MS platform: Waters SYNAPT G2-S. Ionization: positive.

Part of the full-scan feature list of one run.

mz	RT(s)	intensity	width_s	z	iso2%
138.983	150	1.3e2	11	-	-
134.019	150	9.4e1	8	-	-
269.916	150	8.2e1	14	-	-
161.126	150	6.1e1	8	-	-
140.960	153	3.2e2	10	-	-
154.976	153	3.1e2	15	-	-
99.962	153	2.0e2	19	-	-
302.081	153	2.0e2	11	-	-
126.980	153	1.6e2	14	-	-
245.892	153	1.4e2	8	-	-
104.001	153	4.4e2	7	-	-
172.127	153	2.1e2	8	-	-
145.028	153	1.8e2	10	-	-
258.884	153	1.2e2	9	-	-
182.956	153	3.6e2	9	-	-
98.963	153	3.2e2	8	-	-
118.080	153	1.4e2	11	-	-
116.021	153	9.8e1	19	-	-
137.959	154	2.8e2	7	-	-
189.938	154	1.3e2	5	-	-
250.117	154	9.9e1	7	-	-
172.974	154	8.5e1	11	-	-
114.959	155	2.4e2	11	-	-
214.136	155	2.3e2	14	-	-
281.101	155	1.5e2	3	-	-
190.928	155	1.3e2	4	-	-
173.924	155	1.0e2	12	-	-
94.959	156	1.7e2	9	-	-
241.881	156	1.7e2	14	-	-
102.006	156	3.4e2	14	-	-
170.091	156	3.1e2	5	-	-
142.957	156	3.1e2	5	-	-
168.993	156	1.4e2	11	-	-
260.934	156	1.1e2	9	-	-
413.272	157	2.6e2	7	-	-
202.890	157	8.8e1	6	-	-
125.979	158	3.0e2	5	-	-
141.977	158	2.9e2	11	-	-
174.143	158	1.7e2	21	-	-
78.977	159	1.9e2	4	-	-
219.933	159	1.7e2	19	-	-
218.865	159	1.4e2	10	-	-
140.955	159	1.3e2	20	-	-
163.033	159	9.8e1	9	-	-
156.038	159	4.1e2	12	-	-
138.965	159	2.1e2	8	-	-
192.143	159	1.7e2	7	-	-
136.915	159	1.6e2	17	-	-
167.911	159	8.6e1	9	-	-
171.973	159	7.7e1	10	-	-
139.965	159	6.8e1	5	-	-
173.075	160	2.5e2	6	-	-
161.091	160	2.3e2	8	-	-
219.054	160	1.8e2	7	-	-
391.263	160	1.2e2	4	-	-
90.970	160	9.0e1	17	-	-
145.949	160	7.3e1	8	-	-
95.966	161	2.3e2	21	-	-
110.002	161	1.4e2	16	-	-
190.939	161	1.0e2	11	-	-
114.976	161	9.0e1	7	-	-
104.001	162	3.7e2	8	-	-
141.929	162	2.8e2	5	-	-
114.963	162	2.5e2	15	-	-
246.860	162	2.4e2	7	-	-
281.099	162	1.8e2	8	-	-
131.923	163	2.3e2	21	-	-
177.943	163	1.9e2	8	-	-
187.121	163	1.4e2	18	-	-
317.049	163	8.8e1	8	-	-
151.917	163	2.1e2	8	-	-
228.409	163	1.3e2	5	-	-
190.931	163	1.2e2	10	-	-
201.882	163	1.1e2	7	-	-
218.925	163	1.1e2	13	-	-
261.907	163	7.9e1	8	-	-
92.960	165	1.5e2	6	-	-
142.955	166	2.1e2	9	-	-
258.886	166	1.8e2	13	-	-
220.931	166	1.3e2	10	-	-
222.955	166	8.4e1	9	-	-
189.931	166	8.3e1	9	-	-
194.113	167	3.6e2	12	-	-
154.978	167	2.6e2	7	-	-
116.925	167	1.3e2	19	-	-
284.292	168	1.7e2	2	-	-
214.913	168	2.5e2	24	-	-
133.921	168	1.2e2	12	-	-
155.978	168	7.5e1	4	-	-
136.069	169	1.8e2	10	-	-
111.084	169	9.8e1	11	-	-
171.144	170	3.5e2	4	-	-
116.969	170	2.5e2	12	-	-
301.079	170	2.0e2	6	-	-
112.964	170	1.6e2	6	-	-
140.957	170	1.6e2	8	-	-
192.935	170	1.5e2	27	-	-
179.986	170	6.8e1	3	-	-
182.955	170	2.9e2	7	-	-
78.977	170	2.1e2	9	-	-
109.962	171	1.8e2	6	-	-
223.904	171	1.6e2	16	-	-
213.886	171	1.3e2	15	-	-
268.910	172	2.8e2	5	-	-
149.018	172	2.7e2	5	-	-
114.959	172	2.5e2	5	-	-
127.949	172	1.8e2	4	-	-
293.106	172	1.1e2	5	-	-
150.910	173	1.8e2	8	-	-
209.978	173	1.5e2	5	-	-
236.935	173	1.3e2	5	-	-
92.993	173	1.2e2	9	-	-
192.155	174	3.9e2	8	-	-
195.908	174	3.4e2	5	-	-
219.933	174	1.7e2	5	-	-
114.999	174	9.9e1	6	-	-
138.966	175	3.5e2	2	-	-
140.996	175	2.1e2	12	-	-
138.958	175	1.5e2	12	-	-
182.183	175	1.2e2	5	-	-
179.059	175	1.2e2	7	-	-
172.972	175	1.0e2	5	-	-
195.998	175	8.1e1	6	-	-
137.958	176	3.9e2	13	-	-
100.950	176	3.1e2	14	-	-
110.001	176	1.5e2	9	-	-
220.931	176	1.2e2	5	-	-
273.885	176	6.7e1	10	-	-
111.962	178	2.8e2	7	-	-
246.862	178	1.4e2	8	-	-
172.147	178	1.1e2	6	-	-
166.952	178	2.5e2	6	-	-
152.972	178	1.6e2	7	-	-
156.956	178	1.4e2	7	-	-
179.102	178	1.3e2	7	-	-
279.861	178	1.2e2	9	-	-
78.977	178	2.5e2	5	-	-
284.235	178	1.8e2	9	-	-
126.981	178	1.7e2	13	-	-
179.982	178	1.1e2	6	-	-
135.986	178	9.1e1	3	-	-
124.950	180	2.0e2	11	-	-
218.925	180	1.7e2	3	-	-
201.882	180	1.2e2	10	-	-
159.110	180	6.5e1	9	-	-
141.977	180	2.5e2	10	-	-
182.023	180	1.2e2	3	-	-
140.063	181	1.7e2	12	-	-
178.904	181	9.8e1	6	-	-
219.896	181	5.9e1	8	-	-
207.980	181	1.3e2	24	-	-
141.929	181	1.2e2	3	-	-
284.296	182	2.9e2	5	-	-
102.007	182	1.8e2	3	-	-
105.027	182	1.5e2	10	-	-
140.953	182	1.4e2	2	-	-
192.143	182	8.2e1	3	-	-
101.957	182	6.3e1	4	-	-
89.064	182	6.2e1	5	-	-
183.109	183	3.3e2	3	-	-
161.090	183	1.6e2	12	-	-
133.059	183	1.4e2	7	-	-
384.267	183	8.5e1	9	-	-
116.969	183	2.0e2	10	-	-
154.980	183	1.7e2	6	-	-
284.240	183	1.4e2	4	-	-
156.957	183	1.4e2	10	-	-
170.088	183	1.0e2	3	-	-
230.889	183	2.9e2	8	-	-
181.928	183	1.7e2	6	-	-
125.979	185	2.0e2	12	-	-
139.957	185	1.9e2	15	-	-
138.966	185	1.8e2	4	-	-
219.924	185	1.8e2	8	-	-
151.916	185	1.6e2	17	-	-
112.966	185	1.2e2	4	-	-
177.122	185	1.2e2	18	-	-
138.958	185	1.0e2	4	-	-
218.923	185	7.8e1	6	-	-
214.913	186	4.5e2	7	-	-
95.966	186	3.5e2	10	-	-
118.079	186	1.7e2	13	-	-
100.925	186	1.6e2	5	-	-
193.925	187	2.7e2	7	-	-
174.144	187	2.0e2	4	-	-
130.002	187	1.4e2	11	-	-
181.102	187	8.0e1	7	-	-
168.007	187	7.1e1	8	-	-
134.935	188	3.5e2	14	-	-
429.246	188	2.3e2	5	-	-
184.881	188	1.4e2	5	-	-
144.986	188	1.3e2	5	-	-
220.930	188	1.3e2	8	-	-
241.882	188	2.3e2	11	-	-
116.021	188	1.6e2	14	-	-
162.929	188	1.1e2	9	-	-
114.977	188	1.0e2	6	-	-
134.020	188	8.9e1	10	-	-
258.882	188	6.7e1	9	-	-
171.145	190	2.8e2	21	-	-
142.958	190	2.3e2	11	-	-
413.271	191	2.9e2	6	-	-
92.960	191	2.0e2	7	-	-
191.913	191	1.6e2	5	-	-
88.975	191	1.3e2	8	-	-
199.178	191	1.2e2	9	-	-
166.954	193	3.1e2	5	-	-
268.908	193	1.9e2	19	-	-
177.943	193	1.6e2	20	-	-
170.092	193	1.8e2	5	-	-
171.973	193	1.4e2	11	-	-
163.031	193	1.2e2	10	-	-
136.925	194	2.0e2	22	-	-
214.138	194	1.9e2	2	-	-
122.053	194	1.8e2	18	-	-
163.035	194	1.4e2	13	-	-
223.902	194	1.2e2	11	-	-
214.912	195	2.2e2	6	-	-
176.979	195	2.2e2	17	-	-
150.908	195	1.9e2	9	-	-
93.968	195	1.6e2	8	-	-
99.961	195	1.5e2	4	-	-
143.953	195	1.3e2	9	-	-
156.037	195	3.3e2	4	-	-
125.979	195	2.0e2	6	-	-
141.929	195	1.5e2	13	-	-
142.954	195	1.5e2	12	-	-
178.904	195	1.4e2	4	-	-
173.074	196	2.7e2	5	-	-
114.964	196	1.4e2	6	-	-
179.058	196	1.0e2	14	-	-
367.266	196	9.8e1	14	-	-
194.950	196	8.9e1	8	-	-
182.132	196	6.6e1	6	-	-
135.074	196	1.5e2	15	-	-
202.891	196	1.2e2	4	-	-
219.055	196	1.1e2	11	-	-
158.967	196	1.0e2	5	-	-
201.884	196	9.8e1	6	-	-
187.123	196	7.8e1	8	-	-
78.977	197	1.7e2	11	-	-
140.989	197	1.3e2	5	-	-
159.112	197	1.1e2	5	-	-
194.932	197	9.1e1	4	-	-
272.877	197	8.0e1	4	-	-
161.091	198	2.2e2	3	-	-
281.098	198	1.7e2	7	-	-
104.003	198	3.1e2	5	-	-
125.981	198	2.0e2	8	-	-
199.175	198	1.8e2	4	-	-
174.144	198	1.5e2	7	-	-
391.265	198	1.4e2	8	-	-
88.007	198	1.0e2	14	-	-
171.143	199	3.2e2	10	-	-
94.955	199	1.4e2	8	-	-
92.993	199	9.1e1	7	-	-
134.020	199	8.5e1	7	-	-
219.053	199	2.0e2	7	-	-
138.957	200	1.8e2	8	-	-
184.988	201	2.7e2	8	-	-
192.142	201	1.5e2	8	-	-
214.138	201	1.2e2	6	-	-
295.088	201	8.5e1	7	-	-
98.963	203	2.7e2	12	-	-
126.980	203	2.5e2	6	-	-
126.965	203	2.0e2	12	-	-
191.915	203	1.8e2	9	-	-
160.958	203	1.8e2	7	-	-
192.941	203	1.1e2	12	-	-
109.962	203	8.8e1	6	-	-
241.882	203	2.0e2	7	-	-
184.881	203	1.8e2	11	-	-
156.073	203	1.4e2	3	-	-
199.145	203	8.3e1	6	-	-
98.978	203	8.2e1	9	-	-
273.888	203	8.2e1	6	-	-
285.241	203	8.0e1	6	-	-
137.958	204	3.4e2	3	-	-
183.108	204	3.3e2	7	-	-
312.325	204	2.5e2	6	-	-
116.022	204	1.1e2	12	-	-
201.143	205	2.3e2	2	-	-
140.997	205	2.3e2	6	-	-
152.973	205	1.6e2	7	-	-
120.004	205	1.5e2	13	-	-
116.967	205	1.5e2	3	-	-
179.057	205	1.4e2	2	-	-
86.945	205	8.3e1	8	-	-
115.958	205	4.9e1	2	-	-
214.913	205	2.8e2	4	-	-
179.101	205	1.5e2	4	-	-
105.026	205	1.4e2	10	-	-
163.105	205	8.2e1	3	-	-
268.908	206	2.3e2	10	-	-
112.964	206	1.3e2	12	-	-
109.962	206	1.1e2	5	-	-
301.078	206	2.3e2	7	-	-
181.101	206	2.3e2	1	-	-
110.001	206	1.8e2	3	-	-
177.123	206	1.2e2	5	-	-
209.977	206	1.2e2	8	-	-
158.968	206	1.1e2	11	-	-
70.934	206	8.2e1	3	-	-
102.006	206	2.9e2	12	-	-
136.915	206	2.2e2	9	-	-
217.101	206	8.5e1	3	-	-
139.957	207	1.7e2	2	-	-
182.025	207	1.4e2	3	-	-
214.140	207	1.2e2	5	-	-
280.870	207	8.9e1	3	-	-
133.058	207	7.9e1	5	-	-
99.962	207	1.6e2	15	-	-
219.933	207	1.2e2	5	-	-
116.970	207	2.5e2	2	-	-
284.239	207	2.2e2	5	-	-
134.935	208	3.9e2	6	-	-
192.935	208	2.1e2	14	-	-
78.977	208	1.8e2	5	-	-
171.974	208	7.8e1	4	-	-
142.958	208	2.4e2	5	-	-
90.970	208	1.3e2	12	-	-
368.275	208	9.0e1	4	-	-
138.965	209	2.2e2	9	-	-
98.965	209	2.2e2	16	-	-
163.034	209	1.4e2	19	-	-
150.908	209	1.4e2	8	-	-
122.053	209	1.1e2	16	-	-
96.965	209	1.1e2	2	-	-
184.989	210	2.7e2	13	-	-
229.138	210	2.1e2	7	-	-
93.966	210	1.4e2	5	-	-
140.062	210	1.3e2	13	-	-
114.977	210	1.2e2	26	-	-
100.925	210	2.4e2	26	-	-
195.907	210	2.4e2	10	-	-
136.924	210	2.1e2	6	-	-
184.878	210	1.5e2	8	-	-
145.028	210	9.8e1	8	-	-
154.978	211	2.5e2	3	-	-
190.928	211	2.0e2	6	-	-
281.100	211	1.9e2	8	-	-
199.142	211	1.9e2	9	-	-
92.959	211	1.5e2	8	-	-
127.950	211	1.4e2	5	-	-
250.897	211	8.6e1	5	-	-
214.914	211	3.4e2	22	-	-
213.884	211	1.5e2	10	-	-
168.993	211	7.7e1	10	-	-
120.004	212	2.4e2	10	-	-
91.047	212	1.8e2	6	-	-
192.945	212	1.8e2	4	-	-
413.272	212	1.6e2	9	-	-
140.964	212	1.4e2	3	-	-
235.164	212	1.0e2	7	-	-
222.122	212	1.6e2	11	-	-
172.971	212	1.6e2	7	-	-
176.979	213	2.2e2	7	-	-
161.090	213	2.1e2	10	-	-
114.958	213	1.6e2	14	-	-
174.142	213	1.5e2	11	-	-
70.934	215	1.2e2	5	-	-
156.131	215	9.8e1	8	-	-
149.090	215	8.8e1	6	-	-
204.113	216	2.2e2	7	-	-
383.264	216	1.6e2	5	-	-
152.973	216	9.1e1	5	-	-
154.984	216	8.6e1	6	-	-
209.924	216	2.6e2	9	-	-
199.177	216	1.4e2	9	-	-
124.949	216	1.3e2	9	-	-
160.959	216	1.3e2	9	-	-
191.937	217	4.2e2	7	-	-
156.956	217	1.3e2	13	-	-
251.907	217	1.4e2	7	-	-
190.931	217	1.1e2	7	-	-
200.141	218	3.4e2	12	-	-
219.932	218	1.4e2	15	-	-
139.957	219	2.2e2	7	-	-
140.953	219	2.2e2	4	-	-
142.954	219	1.6e2	10	-	-
86.946	219	1.2e2	10	-	-
141.929	219	8.8e1	5	-	-
94.955	219	8.4e1	4	-	-
109.963	219	5.9e1	7	-	-
156.036	219	3.2e2	12	-	-
125.980	219	2.8e2	2	-	-
86.011	219	1.8e2	9	-	-
229.137	219	1.4e2	3	-	-
192.944	219	1.3e2	5	-	-
184.879	219	1.3e2	5	-	-
116.924	219	7.0e1	8	-	-
170.974	220	3.3e2	3	-	-
214.137	220	2.0e2	10	-	-
168.951	220	1.4e2	8	-	-
317.053	220	1.3e2	8	-	-
368.276	220	8.8e1	6	-	-
131.923	221	2.9e2	10	-	-
172.129	221	2.4e2	3	-	-
171.973	221	1.1e2	9	-	-
158.955	221	9.2e1	5	-	-
